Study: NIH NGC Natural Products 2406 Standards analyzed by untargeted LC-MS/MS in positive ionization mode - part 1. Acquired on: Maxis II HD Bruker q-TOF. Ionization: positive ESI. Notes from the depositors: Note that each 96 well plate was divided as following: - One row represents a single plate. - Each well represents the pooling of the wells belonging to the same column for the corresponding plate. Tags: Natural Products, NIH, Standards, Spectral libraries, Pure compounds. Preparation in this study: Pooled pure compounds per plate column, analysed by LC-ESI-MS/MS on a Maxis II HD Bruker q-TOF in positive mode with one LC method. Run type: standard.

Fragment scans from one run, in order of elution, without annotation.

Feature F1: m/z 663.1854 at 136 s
297.077 <37> 309.076 <32>
319.100 <7> 327.089 <100>
328.090 <30> 335.096 <17>
351.085 <11> 363.087 <51>
369.099 <21> 381.099 <20>
393.098 <8> 471.129 <9>
483.125 <8> 526.146 <7>
531.154 <32> 532.156 <8>
555.152 <7> 645.192 <30>

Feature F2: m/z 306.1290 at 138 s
98.060 <2> 109.045 <8>
175.037 <100> 176.039 <7>
203.161 <2> 274.108 <12>

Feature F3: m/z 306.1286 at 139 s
109.045 <19> 175.037 <100>
176.039 <10> 274.106 <9>
306.132 <15>

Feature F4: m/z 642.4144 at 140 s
103.087 <10> 128.045 <7>
157.098 <100> 158.099 <6>
242.189 <12> 270.184 <52>
271.185 <21> 310.170 <11>
349.228 <7> 355.232 <66>
356.241 <9> 395.226 <13>
440.291 <51> 468.316 <7>
542.296 <34> 543.291 <12>
553.376 <26> 642.419 <78>

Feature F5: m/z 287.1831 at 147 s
79.055 <52> 81.034 <18>
81.071 <26> 91.054 <62>
95.048 <26> 95.086 <37>
103.057 <24> 105.044 <51>
105.070 <100> 117.070 <28>
118.079 <20> 131.086 <17>
133.101 <23> 135.121 <23>
143.086 <20> 145.099 <17>
159.123 <39> 179.107 <21>

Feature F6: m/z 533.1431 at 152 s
79.021 <9> 113.023 <2>
183.044 <4> 205.101 <3>
215.085 <15> 233.095 <5>
243.080 <20> 244.083 <3>
261.091 <66> 262.095 <14>
279.102 <100> 280.106 <15>

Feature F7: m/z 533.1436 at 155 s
79.020 <5> 86.095 <10>
123.077 <6> 155.025 <6>
163.149 <6> 184.035 <5>
205.096 <6> 211.150 <14>
233.096 <11> 243.082 <39>
261.081 <22> 262.098 <12>
279.103 <100> 287.132 <6>
303.165 <5> 473.130 <6>
533.137 <7>

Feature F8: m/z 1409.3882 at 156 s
97.028 <5> 297.077 <19>
335.095 <6> 351.087 <6>
353.103 <5> 363.087 <48>
364.091 <11> 381.098 <21>
382.103 <5> 423.107 <4>
441.120 <7> 483.131 <5>
525.142 <11> 543.155 <16>
645.188 <11> 705.210 <100>
706.212 <34> 707.214 <7>

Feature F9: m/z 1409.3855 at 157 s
97.028 <9> 139.040 <7>
297.076 <23> 335.093 <8>
351.090 <12> 363.087 <58>
364.092 <13> 381.098 <26>
382.101 <7> 393.097 <8>
441.121 <6> 483.131 <7>
525.144 <14> 543.153 <16>
645.185 <10> 705.210 <100>
706.214 <36> 707.215 <9>

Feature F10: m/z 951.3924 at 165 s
93.070 <13> 107.086 <4>
121.102 <21> 149.097 <8>
283.061 <15> 284.067 <6>
295.062 <9> 313.072 <100>
314.075 <14> 325.072 <5>
337.073 <10> 415.104 <5>
563.195 <26> 564.201 <5>
581.206 <90> 582.211 <24>
599.217 <32> 600.223 <10>

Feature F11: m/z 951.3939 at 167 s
93.069 <14> 121.102 <24>
131.085 <6> 261.094 <6>
271.064 <6> 279.102 <8>
283.063 <18> 284.068 <6>
295.064 <11> 313.072 <100>
314.076 <19> 337.074 <7>
563.194 <18> 564.204 <7>
581.205 <79> 582.209 <23>
599.219 <26> 600.214 <6>

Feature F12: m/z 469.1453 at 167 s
85.028 <7> 95.014 <7>
131.034 <11> 173.043 <5>
184.051 <6> 203.088 <6>
209.030 <6> 214.079 <6>
215.059 <6> 215.085 <26>
233.099 <12> 242.078 <7>
243.079 <27> 261.092 <100>
262.093 <11> 279.102 <75>
353.071 <9> 371.081 <10>
